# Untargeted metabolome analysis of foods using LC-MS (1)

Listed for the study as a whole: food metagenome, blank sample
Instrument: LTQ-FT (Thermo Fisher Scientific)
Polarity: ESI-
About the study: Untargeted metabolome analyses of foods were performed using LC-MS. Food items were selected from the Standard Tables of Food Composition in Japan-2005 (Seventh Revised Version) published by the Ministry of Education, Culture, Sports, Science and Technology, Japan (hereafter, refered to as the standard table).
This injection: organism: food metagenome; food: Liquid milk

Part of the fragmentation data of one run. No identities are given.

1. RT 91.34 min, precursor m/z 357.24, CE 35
++++ [over 60%] | 339.2787
++ [5 to 25%] | 341.3464, 299.2277, 323.2707, 315.2903, 340.1701, 313.2291
+ [up to 5%] | 297.3055, 215.1287, 229.1723, 243.2505, 257.1931, 199.1395

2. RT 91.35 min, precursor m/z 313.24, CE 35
++++ [over 60%] | 295.1960, 253.3055
+++ [25 to 60%] | 251.2229
++ [5 to 25%] | 269.3145, 213.2059, 293.2133, 239.2366, 184.9963
+ [up to 5%] | 236.9808, 233.2864, 183.0798, 114.9778, 197.1571, 214.8791, 184.1833, 218.8817, 185.9980, 298.9579

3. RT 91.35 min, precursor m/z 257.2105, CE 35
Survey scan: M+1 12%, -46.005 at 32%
++++ [over 60%] | 239.1814
+++ [25 to 60%] | 213.1778
++ [5 to 25%] | 241.2746, 197.1995, 195.0733, 131.0199, 240.1814, 94.9770
+ [up to 5%] | 76.9550, 173.2161, 136.9319, 213.9465, 128.9161, 241.9232, 229.2605, 198.2545, 220.7926, 141.0454

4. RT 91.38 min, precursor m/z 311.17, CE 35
++++ [over 60%] | 183.0479
+++ [25 to 60%] | 293.2098, 249.2895
++ [5 to 25%] | 184.0663, 197.0783, 267.1790, 247.1955, 198.1234
+ [up to 5%] | 169.9784, 225.0632, 210.8667, 240.9087, 227.1389, 248.1009, 253.2214

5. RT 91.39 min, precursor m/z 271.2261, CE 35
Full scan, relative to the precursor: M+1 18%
++++ [over 60%] | 253.2781
+++ [25 to 60%] | 225.2529
++ [5 to 25%] | 227.2221, 235.1378, 251.1239, 197.1407, 255.1910, 208.8495
+ [up to 5%] | 243.0690, 143.0864, 139.0809, 179.2035, 172.9685

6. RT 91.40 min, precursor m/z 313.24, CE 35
++++ [over 60%] | 295.2554
+++ [25 to 60%] | 251.2800, 269.2801
++ [5 to 25%] | 184.9729, 197.1641, 296.2590, 219.1758, 247.1404
+ [up to 5%] | 249.3113, 199.1253, 235.0067, 241.2521, 183.1623, 239.1612, 229.1634, 184.0333, 231.1394, 256.2206

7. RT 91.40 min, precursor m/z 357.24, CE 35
++++ [over 60%] | 339.2908
++ [5 to 25%] | 341.3130, 257.2239, 323.2245
+ [up to 5%] | 285.2818, 201.0230, 229.1484, 313.2686, 297.3565, 227.1847, 273.3206, 255.2083, 315.3693

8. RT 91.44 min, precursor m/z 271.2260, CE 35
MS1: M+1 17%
++++ [over 60%] | 253.2642
++ [5 to 25%] | 227.1331, 235.2060, 255.1595, 197.0335, 227.9454
+ [up to 5%] | 170.8970, 239.8595, 111.0148, 229.2744, 93.1101

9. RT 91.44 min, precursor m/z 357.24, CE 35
++++ [over 60%] | 339.2743
++ [5 to 25%] | 341.3492, 271.3192
+ [up to 5%] | 323.2183, 255.1320, 243.1487, 215.1163, 257.1462, 315.3264, 285.3445, 229.0481, 321.3372

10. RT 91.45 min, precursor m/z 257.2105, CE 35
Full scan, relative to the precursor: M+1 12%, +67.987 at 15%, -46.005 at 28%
++++ [over 60%] | 239.1495, 211.2586
++ [5 to 25%] | 213.0193, 241.0801, 221.8209, 220.9241, 197.1691
+ [up to 5%] | 107.0508, 173.0385, 201.0903, 123.0119, 146.0283, 124.8746, 168.9838, 135.1258, 158.0295

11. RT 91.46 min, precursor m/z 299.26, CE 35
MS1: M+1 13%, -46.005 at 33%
++++ [over 60%] | 281.1195
+++ [25 to 60%] | 262.9161, 261.9680
++ [5 to 25%] | 253.2847, 237.2881, 283.1750, 221.0561, 227.1219, 254.7584, 267.3108, 263.7643
+ [up to 5%] | 149.0676, 279.0848, 212.1548, 239.1832, 213.1425, 198.9255, 125.9473

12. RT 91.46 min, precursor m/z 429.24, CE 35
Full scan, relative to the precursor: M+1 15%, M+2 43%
++++ [over 60%] | 411.2007, 339.3453, 341.3574
+++ [25 to 60%] | 384.3247, 369.2383, 357.4295
++ [5 to 25%] | 370.3426, 413.2701, 412.1680, 383.2508, 281.2685, 393.1060, 325.1918, 385.3604, 388.1883, 355.3513, 414.0870, 346.9579

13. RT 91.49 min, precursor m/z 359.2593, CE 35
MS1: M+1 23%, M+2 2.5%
++++ [over 60%] | 341.3395
+ [up to 5%] | 343.2647

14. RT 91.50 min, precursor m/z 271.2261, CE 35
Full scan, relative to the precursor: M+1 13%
++++ [over 60%] | 253.2155
+++ [25 to 60%] | 225.2732
++ [5 to 25%] | 227.1806, 197.1553, 212.7611
+ [up to 5%] | 93.0047, 251.2036, 235.0610, 209.1234, 174.8624, 255.1702, 146.8609, 141.0047, 183.2319, 170.9039

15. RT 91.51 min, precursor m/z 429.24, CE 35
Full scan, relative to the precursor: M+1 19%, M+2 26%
++++ [over 60%] | 339.4139, 410.9839, 341.2346
++ [5 to 25%] | 413.0197, 342.9457, 392.9442, 214.0678, 355.2207, 299.3643, 409.2829, 337.0714, 382.9672, 381.2243, 399.1426, 367.3494, 344.9578, 321.3694, 394.4471

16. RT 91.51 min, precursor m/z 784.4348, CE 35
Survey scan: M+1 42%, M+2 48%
++++ [over 60%] | 456.3745, 455.4095
++ [5 to 25%] | 454.1762, 750.2725, 748.6441, 768.8517
+ [up to 5%] | 453.2301, 688.1058, 768.1111, 507.3272, 739.7645, 740.8533, 718.2620, 545.3372

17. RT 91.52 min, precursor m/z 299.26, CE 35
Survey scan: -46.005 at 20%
++++ [over 60%] | 281.1543
+++ [25 to 60%] | 255.1879, 263.9235
++ [5 to 25%] | 261.9073, 283.2295, 263.0408, 282.0584, 225.2202, 237.2091, 253.2998, 143.1567, 268.7127
+ [up to 5%] | 284.2184, 226.9543, 166.9066, 241.3016, 230.8955, 219.2191

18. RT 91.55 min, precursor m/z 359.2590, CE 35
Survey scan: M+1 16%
++++ [over 60%] | 341.3430
+ [up to 5%] | 343.3977

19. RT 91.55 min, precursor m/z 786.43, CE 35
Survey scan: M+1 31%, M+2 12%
++++ [over 60%] | 456.2222
+++ [25 to 60%] | 454.2794, 455.1129
++ [5 to 25%] | 748.5770, 749.5001, 750.4388
+ [up to 5%] | 441.0267, 456.8662, 497.4951

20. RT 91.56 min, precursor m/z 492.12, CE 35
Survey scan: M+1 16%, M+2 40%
++++ [over 60%] | 456.2633
+++ [25 to 60%] | 454.2165, 455.2747
+ [up to 5%] | 474.2821, 457.3673, 255.3141, 473.4025, 475.3644, 447.6552, 445.7556, 448.4561, 459.7190

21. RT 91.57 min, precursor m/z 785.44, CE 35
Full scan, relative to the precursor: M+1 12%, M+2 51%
++++ [over 60%] | 454.2311
+++ [25 to 60%] | 455.1673
++ [5 to 25%] | 749.6083, 748.4921
+ [up to 5%] | 439.3359, 411.3278, 747.4601, 457.7054, 369.2817

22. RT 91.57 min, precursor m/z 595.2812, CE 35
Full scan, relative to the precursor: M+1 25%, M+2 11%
++++ [over 60%] | 315.1945, 576.9885
+++ [25 to 60%] | 531.1408, 241.0745
++ [5 to 25%] | 551.2339, 223.0747, 311.2188, 357.3263, 264.7591, 415.2206, 500.5023, 541.3247, 392.2557, 559.1735, 426.1841, 511.5175
+ [up to 5%] | 435.3688, 262.0060

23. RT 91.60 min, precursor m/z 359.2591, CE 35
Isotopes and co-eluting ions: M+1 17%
++++ [over 60%] | 341.3401
+ [up to 5%] | 343.2760

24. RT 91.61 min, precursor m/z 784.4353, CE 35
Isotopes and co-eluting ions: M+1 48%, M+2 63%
++++ [over 60%] | 454.2173
++ [5 to 25%] | 748.3939
+ [up to 5%] | 767.1823, 749.0352, 528.9236, 439.2373, 568.5674, 452.3207

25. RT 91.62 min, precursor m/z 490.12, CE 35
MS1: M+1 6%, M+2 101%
++++ [over 60%] | 454.2591
++ [5 to 25%] | 472.2483
+ [up to 5%] | 455.0594, 446.1565, 471.4213, 301.2341, 444.2484

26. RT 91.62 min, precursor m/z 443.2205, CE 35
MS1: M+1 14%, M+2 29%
++++ [over 60%] | 387.3979
+++ [25 to 60%] | 425.2777
++ [5 to 25%] | 353.3069, 293.1006, 389.3066, 398.7500, 313.0799, 228.9729, 407.3362, 383.0920, 363.0776, 348.9905, 199.0404, 369.3703, 167.9483
+ [up to 5%] | 319.2891, 335.3678, 357.4167

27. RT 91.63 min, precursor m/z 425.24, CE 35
++++ [over 60%] | 407.3536
++ [5 to 25%] | 381.3831, 335.1555, 291.2144, 408.2987, 388.3473, 235.2968, 380.0931, 349.2156, 254.7433, 389.6947
+ [up to 5%] | 332.2355, 128.9808, 363.0191, 268.3265, 245.3035, 284.9642, 173.0426

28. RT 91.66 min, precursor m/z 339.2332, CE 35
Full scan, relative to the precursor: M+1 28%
++++ [over 60%] | 321.2326
+++ [25 to 60%] | 183.0619
++ [5 to 25%] | 323.2375, 271.3090, 295.1945, 184.0509
+ [up to 5%] | 197.0863, 211.2041, 198.0140, 281.2508, 170.0095, 311.2421, 245.1599, 303.2928, 304.1596, 285.2435

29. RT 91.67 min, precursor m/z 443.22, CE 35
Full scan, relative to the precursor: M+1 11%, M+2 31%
++++ [over 60%] | 292.9818, 387.4652, 353.1617
+++ [25 to 60%] | 389.2928, 243.1339, 413.4162, 397.2317, 399.1364, 408.0622, 425.2513, 271.0057, 337.2260, 390.1495
++ [5 to 25%] | 178.9626, 355.2137, 415.4944, 172.8194, 159.9445

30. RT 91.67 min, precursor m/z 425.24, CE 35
++++ [over 60%] | 407.3652
+++ [25 to 60%] | 353.3546
++ [5 to 25%] | 369.0562, 341.2542, 299.0668, 381.3614, 186.8151, 337.3745, 405.0988, 331.3883, 319.1354, 243.1377, 389.3839, 383.3746, 256.9160, 358.2340, 395.8563, 335.1873

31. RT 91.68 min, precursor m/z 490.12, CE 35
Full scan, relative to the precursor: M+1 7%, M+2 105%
++++ [over 60%] | 454.2289
+ [up to 5%] | 472.2619, 471.4498, 444.3960, 455.2647, 443.7531, 452.4691

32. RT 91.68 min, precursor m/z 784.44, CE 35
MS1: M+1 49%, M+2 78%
++++ [over 60%] | 454.2808
++ [5 to 25%] | 748.5766
+ [up to 5%] | 740.6797, 751.7668, 439.3510

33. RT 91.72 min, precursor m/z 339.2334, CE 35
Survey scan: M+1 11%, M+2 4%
++++ [over 60%] | 321.2610
+++ [25 to 60%] | 182.9424, 323.3085
++ [5 to 25%] | 183.8823, 271.1418, 196.9684
+ [up to 5%] | 322.1661, 295.2339, 283.1575, 225.0001, 267.2428, 128.9622, 239.2349, 275.3011, 302.2094

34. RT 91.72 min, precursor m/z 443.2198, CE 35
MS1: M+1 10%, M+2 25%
++++ [over 60%] | 387.4547
+++ [25 to 60%] | 353.2440, 389.4809
++ [5 to 25%] | 399.3995, 355.3710, 311.2284, 293.0545, 383.3580, 397.2612, 335.3888, 253.2801, 388.1746, 277.3179, 407.3759, 425.4832, 415.4623, 317.2351, 401.0082

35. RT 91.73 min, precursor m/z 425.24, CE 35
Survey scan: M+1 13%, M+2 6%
++++ [over 60%] | 407.3983
+++ [25 to 60%] | 381.2947, 379.2331, 336.7678, 256.2665, 408.1658, 367.2852
++ [5 to 25%] | 341.3538, 227.2056, 345.2917, 411.0270, 380.0734, 371.0414, 363.3503, 353.3133, 342.9741, 397.3138, 311.0621

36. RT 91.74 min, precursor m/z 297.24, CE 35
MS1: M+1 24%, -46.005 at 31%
++++ [over 60%] | 253.2828, 279.2814
+++ [25 to 60%] | 183.0356, 261.8892
++ [5 to 25%] | 171.1123, 184.0684, 197.1280, 281.1844
+ [up to 5%] | 198.0964, 235.0921, 233.1263, 261.1443, 226.0879, 282.0104, 213.2280, 240.1853, 185.0878, 199.1983

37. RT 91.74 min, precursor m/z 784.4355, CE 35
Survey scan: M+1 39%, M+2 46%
++++ [over 60%] | 454.2987
++ [5 to 25%] | 748.5169, 452.3741
+ [up to 5%] | 455.3476, 531.6660, 698.0598, 478.9925

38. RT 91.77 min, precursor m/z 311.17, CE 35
++++ [over 60%] | 183.0526
+++ [25 to 60%] | 293.1826, 249.2665
++ [5 to 25%] | 196.9868, 184.0385, 267.1417, 198.0394, 169.9341
+ [up to 5%] | 248.2998, 212.0323, 247.2018, 225.2696, 253.2917, 99.0097

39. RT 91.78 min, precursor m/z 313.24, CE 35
++++ [over 60%] | 295.2881, 253.1976
++ [5 to 25%] | 267.3152, 297.1885, 185.0654
+ [up to 5%] | 249.2469, 277.2761, 200.2274, 213.2516, 211.0178, 255.2888, 184.0874, 270.1931, 265.1292, 298.0989, 155.0886, 115.0508

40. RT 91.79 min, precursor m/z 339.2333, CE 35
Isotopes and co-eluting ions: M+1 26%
++++ [over 60%] | 321.2256, 182.9888
+++ [25 to 60%] | 323.3901
++ [5 to 25%] | 183.9988, 339.2341, 295.2914, 271.2483, 169.9373
+ [up to 5%] | 197.0674, 171.2159, 311.2752, 322.3560, 265.2303, 279.0999, 293.2533, 203.0877, 319.3504

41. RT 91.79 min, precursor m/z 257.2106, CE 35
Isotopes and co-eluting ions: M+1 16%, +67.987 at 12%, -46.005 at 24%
++++ [over 60%] | 239.1373, 221.1445
+++ [25 to 60%] | 241.1940, 211.1760
++ [5 to 25%] | 213.1763, 191.1250, 219.0504, 225.1693
+ [up to 5%] | 153.1688, 179.1767, 95.0245, 201.0996, 215.1949, 83.0339, 197.1203, 228.1986, 240.0543, 185.1369

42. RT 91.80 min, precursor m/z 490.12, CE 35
++++ [over 60%] | 454.3295
+ [up to 5%] | 472.4701, 299.2882, 263.0440, 447.4971, 471.2012, 444.3981, 461.2157, 452.2672, 400.8683

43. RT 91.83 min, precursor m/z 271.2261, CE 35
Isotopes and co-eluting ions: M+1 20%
++++ [over 60%] | 253.2546, 225.2151
+++ [25 to 60%] | 227.1273
++ [5 to 25%] | 235.2305, 255.0741, 196.9920, 210.8111, 155.1889, 181.0611
+ [up to 5%] | 235.9764, 209.1646, 143.0964, 165.0874, 213.0748, 227.7722, 243.2130, 176.9379, 257.0688

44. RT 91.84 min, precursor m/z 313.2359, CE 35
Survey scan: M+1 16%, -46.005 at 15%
++++ [over 60%] | 295.1733
+++ [25 to 60%] | 253.2531, 251.3143
++ [5 to 25%] | 269.3301, 267.1163, 185.0910, 297.1298, 197.1301, 213.1891, 241.1089
+ [up to 5%] | 200.2340, 186.0690, 254.9466, 270.0646, 285.2053, 183.9418

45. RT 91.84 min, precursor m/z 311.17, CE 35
++++ [over 60%] | 183.0236
+++ [25 to 60%] | 293.1501, 249.1457
++ [5 to 25%] | 247.1933, 184.0549, 267.2184, 196.9991
+ [up to 5%] | 169.9734, 198.0157, 239.1375, 225.1719, 185.0930, 295.3518

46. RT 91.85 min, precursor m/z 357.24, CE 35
++++ [over 60%] | 339.2458
++ [5 to 25%] | 341.3347, 323.3226, 299.2250, 285.1910, 271.2903
+ [up to 5%] | 297.1292, 315.2699, 257.2462, 321.2504, 243.3076, 311.0828, 241.2794, 229.1913, 273.0360, 313.3246, 325.0637, 227.2535

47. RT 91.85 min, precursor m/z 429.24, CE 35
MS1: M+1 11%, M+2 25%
++++ [over 60%] | 411.2689
+++ [25 to 60%] | 339.3747, 341.3797
++ [5 to 25%] | 343.2423, 391.3323, 349.1353, 387.0204, 392.2927, 345.2361, 357.2609, 305.2429, 366.7635, 361.1707, 354.3371, 375.2116, 263.1983, 299.2722, 394.4264

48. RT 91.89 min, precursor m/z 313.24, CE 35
++++ [over 60%] | 253.2518, 295.2261
+++ [25 to 60%] | 251.2407
++ [5 to 25%] | 185.0508, 277.2243, 267.2077, 199.2213, 213.2129, 184.0412, 274.9130, 296.2969
+ [up to 5%] | 191.1133, 164.9957, 297.1061, 228.9697, 200.9505, 285.1290

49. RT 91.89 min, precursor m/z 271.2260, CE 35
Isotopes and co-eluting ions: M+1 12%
++++ [over 60%] | 253.1339
+++ [25 to 60%] | 225.2076
++ [5 to 25%] | 235.2435, 226.9333, 108.9445
+ [up to 5%] | 255.1559, 209.2157, 243.1431, 183.1818, 227.9170, 130.9554

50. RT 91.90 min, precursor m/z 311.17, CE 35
++++ [over 60%] | 183.0391
+++ [25 to 60%] | 293.1382, 249.2572
++ [5 to 25%] | 184.0204, 267.1761, 196.9857, 247.2676, 169.9666
+ [up to 5%] | 197.9570, 211.1460, 248.2527, 224.9615, 212.1320

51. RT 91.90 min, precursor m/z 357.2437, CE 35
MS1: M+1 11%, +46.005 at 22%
++++ [over 60%] | 339.2684
+++ [25 to 60%] | 341.3347
++ [5 to 25%] | 285.1677, 229.1931, 271.3063
+ [up to 5%] | 269.1324, 323.2570, 171.0635, 283.0974, 257.3127, 321.0428, 187.1282, 245.1447, 315.3671, 213.1024, 263.2283, 313.2939

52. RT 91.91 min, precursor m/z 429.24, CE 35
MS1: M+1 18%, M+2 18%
++++ [over 60%] | 411.3871
+++ [25 to 60%] | 393.2910, 385.2867, 386.0179
++ [5 to 25%] | 414.1559, 343.3499, 355.2933, 357.3351, 383.0797, 316.0887, 281.0934, 361.1888, 345.4217, 369.1365, 415.1909, 325.2241, 317.0696, 179.1755

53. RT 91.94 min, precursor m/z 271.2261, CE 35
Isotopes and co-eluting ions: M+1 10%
++++ [over 60%] | 253.2663, 225.2094
+++ [25 to 60%] | 235.2170, 227.1982
++ [5 to 25%] | 254.9986, 197.2308, 209.1010, 155.1983
+ [up to 5%] | 243.0868, 199.1795, 176.8906, 238.9929

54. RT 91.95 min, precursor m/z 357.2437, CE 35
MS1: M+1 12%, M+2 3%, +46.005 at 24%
++++ [over 60%] | 339.2323
++ [5 to 25%] | 341.3320, 299.1918, 315.3208, 229.2178
+ [up to 5%] | 271.3152, 215.2598, 323.3453, 285.2638, 257.1903, 321.2463, 201.0965, 243.2872, 227.1500, 259.1675, 245.2003, 173.0601, 255.1624

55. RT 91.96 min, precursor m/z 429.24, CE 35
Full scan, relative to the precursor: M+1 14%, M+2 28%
++++ [over 60%] | 339.3419, 341.2844
+++ [25 to 60%] | 349.2637, 383.2746
++ [5 to 25%] | 343.0685, 386.7325, 410.4620, 325.3619, 220.1207, 406.7267, 205.1544, 361.1485, 389.2448, 243.9945, 422.9844, 371.3145, 310.2156, 399.3316

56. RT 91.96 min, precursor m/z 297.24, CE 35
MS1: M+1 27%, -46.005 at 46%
++++ [over 60%] | 253.2952, 183.0544, 279.2046, 261.9705
++ [5 to 25%] | 184.1046, 171.1994, 155.1973, 281.3405, 212.2096, 197.0507, 225.2338, 198.2482
+ [up to 5%] | 139.1289, 111.0292, 237.1632, 170.0672, 269.2534, 282.2433

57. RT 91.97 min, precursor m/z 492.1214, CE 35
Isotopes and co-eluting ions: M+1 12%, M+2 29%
++++ [over 60%] | 456.2379
+++ [25 to 60%] | 454.3206
++ [5 to 25%] | 455.2617, 474.5246, 457.3151, 475.4542
+ [up to 5%] | 433.3137, 473.4848, 447.3775, 407.9453, 281.2792, 445.3156, 361.9461, 453.1978, 420.4048, 404.9741

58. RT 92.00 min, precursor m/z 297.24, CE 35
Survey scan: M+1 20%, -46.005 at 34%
++++ [over 60%] | 253.2237, 279.1479
+++ [25 to 60%] | 183.0304
++ [5 to 25%] | 261.8939, 184.0575, 171.1421, 155.1894, 260.0402
+ [up to 5%] | 197.1625, 198.1288, 170.1995, 215.1754, 237.1658, 233.1132, 254.2444, 280.9571, 166.9082, 92.9234

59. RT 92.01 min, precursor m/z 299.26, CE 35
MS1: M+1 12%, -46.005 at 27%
++++ [over 60%] | 281.1973
+++ [25 to 60%] | 253.2291, 283.1643, 255.1475
++ [5 to 25%] | 262.1699, 199.0997, 226.9865, 241.2955, 184.9427, 263.8893, 283.9382, 205.2189, 143.1699, 237.1598, 271.1331
+ [up to 5%] | 281.9742, 147.0108, 186.1554

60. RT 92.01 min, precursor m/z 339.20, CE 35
++++ [over 60%] | 321.3447
+++ [25 to 60%] | 183.0070, 323.2614
++ [5 to 25%] | 295.1579, 169.9653, 311.3813
+ [up to 5%] | 197.1704, 305.8785, 239.0666, 184.0315, 253.1363, 129.0030, 225.1692, 271.1863, 267.0329, 245.2896, 199.0382, 303.2426

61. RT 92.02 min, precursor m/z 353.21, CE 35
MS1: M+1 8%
++++ [over 60%] | 335.2964
++ [5 to 25%] | 337.3171, 182.9073
+ [up to 5%] | 309.1359, 317.3749, 281.1601

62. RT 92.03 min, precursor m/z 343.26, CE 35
++++ [over 60%] | 325.2761
++ [5 to 25%] | 311.2430
+ [up to 5%] | 326.1893, 299.1485, 323.1469, 187.1163, 327.1385

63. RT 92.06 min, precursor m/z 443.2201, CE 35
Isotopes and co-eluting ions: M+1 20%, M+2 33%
++++ [over 60%] | 353.3275, 399.3935
+++ [25 to 60%] | 407.2669, 425.4036, 337.3925, 355.4398
++ [5 to 25%] | 388.4605, 178.8592, 381.4130, 339.1783, 141.8609, 348.9651, 415.2022, 293.1950, 313.2880, 171.1403, 315.3118, 207.0420

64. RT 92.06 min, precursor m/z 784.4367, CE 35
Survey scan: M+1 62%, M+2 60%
++++ [over 60%] | 454.1458
++ [5 to 25%] | 748.4965, 384.2559
+ [up to 5%] | 766.3193, 700.0175, 746.6525, 525.2623, 716.8411

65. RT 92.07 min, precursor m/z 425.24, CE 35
++++ [over 60%] | 407.0090, 405.4809
+++ [25 to 60%] | 367.9046, 317.0428, 390.0412, 310.2772
++ [5 to 25%] | 327.3917, 389.2430, 340.0780, 153.0986, 367.2325, 285.1465, 363.1331, 381.3004, 255.2030, 383.8777, 406.1747

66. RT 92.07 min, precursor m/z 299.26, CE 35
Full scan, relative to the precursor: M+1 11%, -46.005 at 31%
++++ [over 60%] | 281.2231
+++ [25 to 60%] | 283.1500, 255.1636
++ [5 to 25%] | 263.9819, 262.0668, 263.1143, 237.2876, 284.1756, 225.2516, 221.0986, 185.0224, 256.0522, 207.2332, 205.1415, 143.0550
+ [up to 5%] | 199.0428, 239.9276, 130.1643

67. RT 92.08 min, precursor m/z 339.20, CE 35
++++ [over 60%] | 321.3321, 183.0845
+++ [25 to 60%] | 323.2862
++ [5 to 25%] | 196.9731, 184.0509, 271.3007, 275.3102, 295.2820
+ [up to 5%] | 276.7119, 198.0265, 170.1907, 155.0715, 339.2002, 224.8946, 245.2738, 263.2303

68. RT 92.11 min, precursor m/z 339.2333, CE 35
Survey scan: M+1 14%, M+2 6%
++++ [over 60%] | 321.2396, 183.0179
+++ [25 to 60%] | 323.3167
++ [5 to 25%] | 184.0867, 169.9646, 311.2680, 295.2435, 285.0146, 197.0901
+ [up to 5%] | 225.0657, 275.1948, 267.1066, 223.1913, 155.0703, 283.0884, 195.0288, 240.0490

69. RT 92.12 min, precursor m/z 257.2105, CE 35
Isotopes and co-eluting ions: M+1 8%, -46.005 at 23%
++++ [over 60%] | 239.1116
+++ [25 to 60%] | 211.1096, 213.1647, 220.9756
++ [5 to 25%] | 241.2783, 240.0676, 227.2173, 142.9134, 129.8451, 237.1827, 195.0995
+ [up to 5%] | 116.8732, 153.1360, 170.0098, 146.9261, 160.9009, 229.8102, 242.8156

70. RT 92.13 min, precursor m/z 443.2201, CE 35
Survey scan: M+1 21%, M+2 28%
++++ [over 60%] | 425.6815, 387.3924, 424.9704, 353.4278
+++ [25 to 60%] | 389.3117
++ [5 to 25%] | 293.0529, 348.4164, 407.1274, 410.0175, 399.4268, 317.3946, 331.4037, 243.1560, 355.3106, 309.3785, 206.9144, 398.3987, 277.2434

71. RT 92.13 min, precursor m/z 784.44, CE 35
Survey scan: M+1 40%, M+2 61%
++++ [over 60%] | 454.3489
++ [5 to 25%] | 748.5599
+ [up to 5%] | 749.1977, 392.1368, 439.3870, 544.2643, 528.4667, 698.1254, 457.2629, 427.0297, 380.1698, 452.5089

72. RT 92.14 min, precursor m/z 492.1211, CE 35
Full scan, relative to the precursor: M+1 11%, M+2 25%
++++ [over 60%] | 456.2126
+++ [25 to 60%] | 454.2191, 455.5109
++ [5 to 25%] | 281.3008, 473.2175, 475.5329, 447.3820
+ [up to 5%] | 445.7469, 457.3382, 429.4793, 179.9892, 474.1142, 389.2984, 335.0297

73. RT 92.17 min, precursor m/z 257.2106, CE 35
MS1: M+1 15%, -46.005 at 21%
++++ [over 60%] | 239.0527
+++ [25 to 60%] | 211.2441, 213.0553
++ [5 to 25%] | 194.9682, 220.9750, 202.7897, 241.1598, 130.9751, 229.9439, 229.1384, 237.2810, 201.1312, 199.0768
+ [up to 5%] | 129.8779, 92.8986, 239.9204, 221.7903, 166.9353

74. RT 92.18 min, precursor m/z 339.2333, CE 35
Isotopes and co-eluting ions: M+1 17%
++++ [over 60%] | 321.2724, 183.0131
+++ [25 to 60%] | 323.2200
++ [5 to 25%] | 197.1398, 183.9795, 295.3298, 271.2019, 239.1718
+ [up to 5%] | 225.1610, 297.0820, 309.2378, 311.3842, 275.1942, 293.2270, 198.7914, 169.8980, 294.7296, 268.1937
